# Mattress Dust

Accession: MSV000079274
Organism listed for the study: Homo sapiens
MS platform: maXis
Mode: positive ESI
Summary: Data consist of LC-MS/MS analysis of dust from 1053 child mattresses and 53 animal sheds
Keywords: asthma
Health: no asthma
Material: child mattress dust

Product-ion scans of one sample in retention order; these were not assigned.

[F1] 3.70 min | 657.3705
mz_array = { 657.369 };
intensity_array = { 999 };

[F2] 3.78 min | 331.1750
mz_array = { 259.152, 260.165, 273.166, 331.173 };
intensity_array = { 93, 47, 233, 999 };

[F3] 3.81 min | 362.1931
mz_array = { 360.194 };
intensity_array = { 999 };

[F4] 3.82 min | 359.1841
mz_array = { 115.038, 123.118, 143.095, 145.047, 159.065, 202.108, 203.108, 216.122, 217.127, 233.070, 250.157, 359.188 };
intensity_array = { 255, 175, 360, 365, 789, 999, 244, 836, 204, 225, 273, 328 };

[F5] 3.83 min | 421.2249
mz_array = { 349.181, 405.210, 418.205, 419.192, 421.221 };
intensity_array = { 161, 155, 146, 236, 999 };

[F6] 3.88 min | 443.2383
mz_array = { 133.086, 317.151, 349.188, 350.190, 393.211, 437.232, 440.225, 440.720, 441.236, 441.722, 443.237 };
intensity_array = { 54, 92, 74, 96, 68, 62, 183, 77, 83, 61, 999 };

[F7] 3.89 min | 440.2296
mz_array = { 133.081, 167.069, 189.047, 245.072, 251.085, 253.083, 305.157, 352.177, 401.168, 405.206, 418.213, 421.184, 437.232, 440.229 };
intensity_array = { 142, 132, 139, 212, 115, 319, 145, 118, 116, 181, 274, 152, 185, 999 };

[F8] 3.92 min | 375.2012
mz_array = { 259.155, 303.178, 317.195, 327.048, 375.199 };
intensity_array = { 49, 104, 236, 55, 999 };

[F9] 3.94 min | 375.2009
mz_array = { 303.181, 309.045, 317.192, 375.200 };
intensity_array = { 105, 44, 403, 999 };

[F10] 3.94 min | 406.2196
mz_array = { 405.246, 406.217 };
intensity_array = { 999, 686 };

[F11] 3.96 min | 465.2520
mz_array = { 233.078, 261.130, 305.156, 405.209, 437.233, 440.227, 462.239, 462.740, 463.234, 465.248 };
intensity_array = { 46, 53, 57, 47, 56, 61, 117, 85, 114, 999 };

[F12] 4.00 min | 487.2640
mz_array = { 133.086, 251.074, 305.160, 349.184, 361.177, 393.206, 405.211, 437.233, 449.236, 462.256, 462.747, 481.260, 484.251, 484.755, 485.256, 485.754, 487.263 };
intensity_array = { 25, 19, 36, 22, 23, 37, 14, 23, 35, 35, 18, 31, 121, 87, 40, 16, 999 };

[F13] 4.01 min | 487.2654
mz_array = { 217.107, 233.064, 261.126, 277.098, 299.146, 317.143, 349.182, 393.208, 405.207, 437.232, 438.232, 449.236, 462.737, 484.254, 484.754, 485.260, 485.741, 487.262 };
intensity_array = { 29, 27, 28, 24, 33, 34, 75, 50, 35, 29, 30, 26, 31, 96, 149, 45, 29, 999 };

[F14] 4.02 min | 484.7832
mz_array = { 133.085, 233.072, 349.179, 393.209, 405.204, 437.236, 449.249, 462.243, 481.259 };
intensity_array = { 587, 472, 504, 999, 508, 658, 635, 587, 622 };

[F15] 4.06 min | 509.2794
mz_array = { 133.084, 144.079, 233.065, 277.098, 317.154, 349.184, 393.205, 409.213, 437.233, 449.231, 481.258, 484.255, 493.264, 506.266, 506.766, 507.267, 507.763, 509.275 };
intensity_array = { 20, 14, 14, 15, 16, 15, 30, 16, 37, 38, 25, 27, 17, 75, 68, 40, 15, 999 };

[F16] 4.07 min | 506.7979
mz_array = { 133.089, 144.078, 177.110, 189.045, 277.091, 305.157, 349.186, 393.208, 437.234, 449.241, 450.240, 462.744, 481.261, 484.256, 493.258 };
intensity_array = { 485, 465, 453, 865, 489, 644, 583, 636, 751, 889, 477, 444, 766, 999, 616 };

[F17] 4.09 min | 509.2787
mz_array = { 233.074, 387.199, 449.226, 481.265, 484.247, 506.265, 506.770, 509.274 };
intensity_array = { 48, 40, 39, 36, 42, 121, 88, 999 };

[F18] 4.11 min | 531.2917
mz_array = { 133.084, 189.044, 233.071, 305.157, 349.177, 393.212, 394.211, 437.238, 449.228, 481.257, 482.261, 493.257, 506.266, 506.770, 528.281, 528.783, 529.282, 531.288 };
intensity_array = { 15, 15, 21, 29, 19, 28, 17, 28, 33, 24, 16, 17, 23, 25, 85, 88, 38, 999 };

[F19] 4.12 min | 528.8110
mz_array = { 133.085, 207.058, 233.069, 277.096, 305.160, 393.208, 437.234, 449.246, 481.261, 506.267, 506.770, 525.283 };
intensity_array = { 690, 377, 380, 423, 395, 508, 612, 441, 999, 477, 519, 658 };

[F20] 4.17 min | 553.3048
mz_array = { 349.190, 361.182, 393.207, 437.238, 449.237, 481.262, 493.267, 525.297, 528.786, 537.289, 550.291, 550.795, 551.298, 551.801, 553.302 };
intensity_array = { 25, 17, 20, 32, 23, 36, 22, 31, 16, 18, 107, 99, 43, 15, 999 };

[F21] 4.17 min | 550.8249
mz_array = { 133.087, 166.093, 177.110, 277.098, 349.187, 393.210, 405.207, 437.237, 481.266, 493.261, 525.289, 528.785, 537.288 };
intensity_array = { 615, 535, 748, 568, 545, 999, 663, 672, 540, 772, 559, 573, 587 };

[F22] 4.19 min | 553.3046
mz_array = { 133.083, 393.213, 437.231, 550.292, 550.788, 551.304, 551.801, 553.301 };
intensity_array = { 62, 45, 57, 58, 88, 93, 52, 999 };

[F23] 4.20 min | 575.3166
mz_array = { 133.087, 177.115, 305.157, 349.187, 393.215, 405.213, 437.239, 481.266, 525.289, 537.290, 550.291, 572.300, 572.811, 573.312, 575.316 };
intensity_array = { 14, 14, 20, 15, 24, 13, 29, 18, 18, 21, 14, 76, 80, 23, 999 };

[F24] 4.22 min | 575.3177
mz_array = { 349.187, 437.238, 481.259, 493.253, 537.284, 550.807, 572.310, 572.813, 573.315, 573.810, 575.315 };
intensity_array = { 42, 33, 39, 28, 28, 24, 45, 87, 71, 28, 999 };

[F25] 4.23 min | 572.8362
mz_array = { 233.072, 437.228, 482.267 };
intensity_array = { 957, 999, 940 };

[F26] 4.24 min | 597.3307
mz_array = { 133.085, 177.115, 349.186, 393.214, 437.242, 449.231, 481.257, 493.269, 525.292, 594.321, 594.822, 595.323, 595.817, 597.329 };
intensity_array = { 31, 16, 27, 31, 21, 26, 23, 21, 21, 71, 85, 47, 17, 999 };

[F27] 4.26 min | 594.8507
mz_array = { 133.087, 166.087, 177.112, 261.125, 305.165, 349.188, 393.204, 405.203, 437.236, 481.269, 525.293, 537.290, 569.322 };
intensity_array = { 516, 755, 999, 722, 528, 433, 433, 660, 471, 598, 664, 763, 536 };

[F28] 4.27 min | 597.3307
mz_array = { 594.322, 594.817, 595.329, 597.329 };
intensity_array = { 72, 70, 66, 999 };

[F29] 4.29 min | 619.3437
mz_array = { 144.079, 177.116, 437.231, 481.259, 482.264, 581.322, 594.320, 616.340, 616.836, 617.339, 617.826, 619.341 };
intensity_array = { 23, 19, 25, 28, 20, 43, 28, 48, 43, 35, 33, 999 };

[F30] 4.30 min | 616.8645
mz_array = { 349.186, 393.221, 525.293, 581.294 };
intensity_array = { 821, 493, 999, 502 };

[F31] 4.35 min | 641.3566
mz_array = { 638.850, 639.362, 641.353 };
intensity_array = { 55, 65, 999 };

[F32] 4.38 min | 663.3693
mz_array = { 133.087, 525.288, 660.365, 661.370, 663.368 };
intensity_array = { 44, 55, 83, 45, 999 };

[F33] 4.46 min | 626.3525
mz_array = { 133.089, 626.348 };
intensity_array = { 52, 999 };

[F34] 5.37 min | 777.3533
mz_array = { 777.351 };
intensity_array = { 999 };

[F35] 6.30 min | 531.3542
mz_array = { 529.861, 531.351 };
intensity_array = { 43, 999 };

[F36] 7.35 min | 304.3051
mz_array = { 91.055, 212.238, 213.241, 304.302 };
intensity_array = { 256, 999, 134, 559 };

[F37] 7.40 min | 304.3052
mz_array = { 91.055, 212.238, 213.241, 304.301 };
intensity_array = { 251, 999, 117, 517 };

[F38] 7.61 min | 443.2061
mz_array = { 142.937, 363.246, 443.205 };
intensity_array = { 146, 57, 999 };

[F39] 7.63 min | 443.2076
mz_array = { 142.938, 363.189, 363.246, 364.263, 401.170, 443.204 };
intensity_array = { 274, 41, 89, 50, 43, 999 };

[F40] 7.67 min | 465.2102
mz_array = { 365.140, 376.171, 383.157, 385.292, 386.300, 401.166, 402.171, 419.179, 420.178, 437.188, 438.190 };
intensity_array = { 123, 44, 126, 999, 292, 100, 58, 228, 78, 76, 81 };

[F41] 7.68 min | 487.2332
mz_array = { 142.937, 195.063, 252.149, 365.144, 366.146, 367.281, 368.284, 383.158, 401.168, 402.164, 419.177, 420.179, 437.187, 481.219, 487.231 };
intensity_array = { 105, 36, 33, 114, 36, 65, 37, 197, 130, 61, 397, 83, 136, 43, 999 };

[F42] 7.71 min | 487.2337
mz_array = { 142.939, 365.148, 366.146, 367.282, 383.154, 384.153, 401.164, 402.169, 407.272, 419.177, 420.183, 437.189, 438.197, 487.232 };
intensity_array = { 89, 143, 41, 87, 152, 31, 126, 94, 69, 249, 80, 145, 52, 999 };

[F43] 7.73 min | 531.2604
mz_array = { 142.939, 239.085, 411.306, 412.312, 427.302, 471.336, 472.328, 531.259 };
intensity_array = { 62, 41, 79, 66, 34, 29, 30, 999 };

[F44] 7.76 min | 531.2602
mz_array = { 142.941, 411.306, 413.260, 451.302, 531.257 };
intensity_array = { 82, 188, 44, 72, 999 };

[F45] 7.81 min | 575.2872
mz_array = { 455.333, 495.326, 575.284 };
intensity_array = { 119, 40, 999 };

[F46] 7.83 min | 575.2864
mz_array = { 142.941, 389.171, 455.339, 456.336, 495.331, 496.316, 575.285 };
intensity_array = { 23, 25, 146, 29, 36, 29, 999 };

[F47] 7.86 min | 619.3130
mz_array = { 239.078, 499.361, 539.351, 540.361, 617.299, 617.367, 619.311 };
intensity_array = { 13, 86, 22, 15, 13, 19, 999 };

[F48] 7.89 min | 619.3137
mz_array = { 499.361, 500.365, 617.362, 619.309 };
intensity_array = { 95, 65, 64, 999 };

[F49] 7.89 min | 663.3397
mz_array = { 543.387, 544.387, 661.321, 661.392, 663.336 };
intensity_array = { 78, 28, 20, 29, 999 };

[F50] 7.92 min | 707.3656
mz_array = { 587.410, 607.417, 707.360 };
intensity_array = { 48, 22, 999 };

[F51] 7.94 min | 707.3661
mz_array = { 588.420, 707.361 };
intensity_array = { 29, 999 };

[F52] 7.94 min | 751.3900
mz_array = { 750.969, 751.389 };
intensity_array = { 32, 999 };

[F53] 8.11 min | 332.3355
mz_array = { 91.055, 240.269, 241.272, 332.333 };
intensity_array = { 197, 999, 134, 665 };

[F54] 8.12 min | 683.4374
mz_array = { 683.433 };
intensity_array = { 999 };

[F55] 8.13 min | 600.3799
mz_array = { 133.085, 144.077, 177.113, 333.192, 597.387, 597.871, 598.392, 600.375 };
intensity_array = { 64, 41, 33, 52, 89, 44, 70, 999 };

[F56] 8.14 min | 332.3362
mz_array = { 91.055, 240.270, 241.272, 332.333 };
intensity_array = { 216, 999, 127, 691 };

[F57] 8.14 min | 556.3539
mz_array = { 133.086, 144.075, 166.085, 177.110, 188.104, 221.137, 289.163, 333.186, 377.215, 419.224, 525.278, 551.304, 553.351, 553.849, 554.356, 556.352 };
intensity_array = { 21, 23, 12, 22, 11, 13, 11, 22, 13, 15, 15, 13, 41, 34, 30, 999 };

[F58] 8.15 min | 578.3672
mz_array = { 133.086, 144.076, 166.089, 177.114, 333.186, 575.861, 578.365 };
intensity_array = { 28, 37, 32, 44, 30, 43, 999 };

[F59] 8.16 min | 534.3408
mz_array = { 133.086, 144.074, 166.089, 177.112, 188.092, 221.135, 240.113, 289.163, 333.184, 377.209, 419.225, 421.245, 463.243, 531.332, 531.828, 532.330, 532.821, 534.338 };
intensity_array = { 13, 19, 9, 25, 8, 12, 9, 19, 18, 21, 8, 8, 11, 33, 38, 18, 9, 999 };

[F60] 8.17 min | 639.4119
mz_array = { 639.409 };
intensity_array = { 999 };

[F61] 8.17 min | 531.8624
mz_array = { 133.086, 144.074, 166.086, 177.113, 196.079, 221.139, 289.163, 333.188, 375.196, 377.215, 419.223, 481.260, 523.280 };
intensity_array = { 999, 609, 627, 258, 270, 404, 411, 288, 406, 351, 270, 263, 291 };

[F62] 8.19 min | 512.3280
mz_array = { 133.085, 144.077, 166.088, 177.111, 188.102, 189.040, 233.070, 251.079, 289.163, 333.188, 377.214, 378.212, 385.266, 419.221, 509.323, 509.817, 510.330, 512.325 };
intensity_array = { 28, 25, 11, 18, 9, 8, 16, 9, 16, 14, 22, 10, 9, 10, 45, 50, 24, 999 };

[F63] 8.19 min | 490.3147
mz_array = { 133.085, 144.074, 166.087, 177.112, 221.139, 233.069, 277.096, 284.138, 289.167, 333.187, 375.203, 377.217, 419.224, 487.300, 487.806, 488.304, 488.357, 490.312 };
intensity_array = { 21, 14, 8, 21, 12, 7, 7, 7, 8, 21, 9, 16, 12, 28, 49, 23, 10, 999 };

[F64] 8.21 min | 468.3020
mz_array = { 133.086, 144.075, 166.092, 177.110, 233.067, 289.161, 333.190, 334.194, 377.214, 385.175, 385.247, 399.274, 419.222, 443.770, 465.297, 465.793, 466.301, 468.298 };
intensity_array = { 18, 23, 14, 24, 13, 17, 16, 9, 24, 14, 9, 12, 13, 10, 48, 64, 19, 999 };

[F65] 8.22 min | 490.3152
mz_array = { 133.086, 166.089, 177.110, 277.097, 289.164, 333.184, 355.222, 375.200, 377.207, 385.262, 419.232, 479.252, 481.272, 487.304, 487.808, 488.312, 488.803, 490.311 };
intensity_array = { 43, 30, 16, 24, 19, 15, 14, 15, 14, 16, 16, 14, 29, 33, 74, 19, 20, 999 };

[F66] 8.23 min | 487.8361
mz_array = { 121.063, 133.085, 166.093, 177.114, 289.165, 333.190, 377.206, 481.260 };
intensity_array = { 724, 817, 622, 999, 484, 746, 493, 564 };

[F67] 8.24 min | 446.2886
mz_array = { 89.062, 177.110, 189.043, 199.094, 207.049, 221.139, 233.067, 251.081, 321.126, 333.185, 377.218, 437.243, 443.280, 443.777, 444.281, 444.339, 444.776, 446.285 };
intensity_array = { 19, 17, 23, 14, 12, 16, 28, 20, 28, 16, 22, 20, 47, 76, 28, 12, 12, 999 };

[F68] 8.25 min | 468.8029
mz_array = { 133.083, 177.109, 465.794, 466.305, 468.799 };
intensity_array = { 52, 59, 69, 118, 999 };

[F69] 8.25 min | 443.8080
mz_array = { 144.074, 166.085, 174.071, 177.112, 189.044, 207.057, 218.096, 233.070, 251.080, 277.095, 289.160, 321.127, 333.187, 375.195, 377.205, 409.177, 421.265, 421.763 };
intensity_array = { 740, 240, 246, 287, 238, 238, 348, 626, 283, 612, 413, 358, 999, 279, 350, 297, 454, 240 };

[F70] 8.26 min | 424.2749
mz_array = { 177.112, 189.044, 196.082, 207.053, 233.067, 309.278, 321.216, 335.184, 353.200, 377.223, 381.198, 385.178, 399.254, 421.276, 421.766, 422.265, 422.772, 424.272 };
intensity_array = { 32, 32, 38, 35, 74, 112, 33, 37, 39, 43, 35, 36, 36, 63, 198, 117, 52, 999 };

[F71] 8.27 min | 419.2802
mz_array = { 127.035, 142.056, 163.028, 189.041, 196.086, 233.070, 251.078, 259.081, 277.095, 292.133, 293.135, 294.137, 297.276, 298.279, 321.118, 365.154, 399.248, 419.277 };
intensity_array = { 7, 7, 9, 10, 8, 16, 16, 11, 13, 9, 34, 7, 16, 9, 8, 12, 15, 999 };

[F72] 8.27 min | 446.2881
mz_array = { 443.279, 443.335, 443.775, 444.280, 444.338, 446.283 };
intensity_array = { 90, 120, 101, 121, 130, 999 };

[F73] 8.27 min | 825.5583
mz_array = { 825.454, 825.553 };
intensity_array = { 20, 999 };

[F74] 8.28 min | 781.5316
mz_array = { 781.527 };
intensity_array = { 999 };
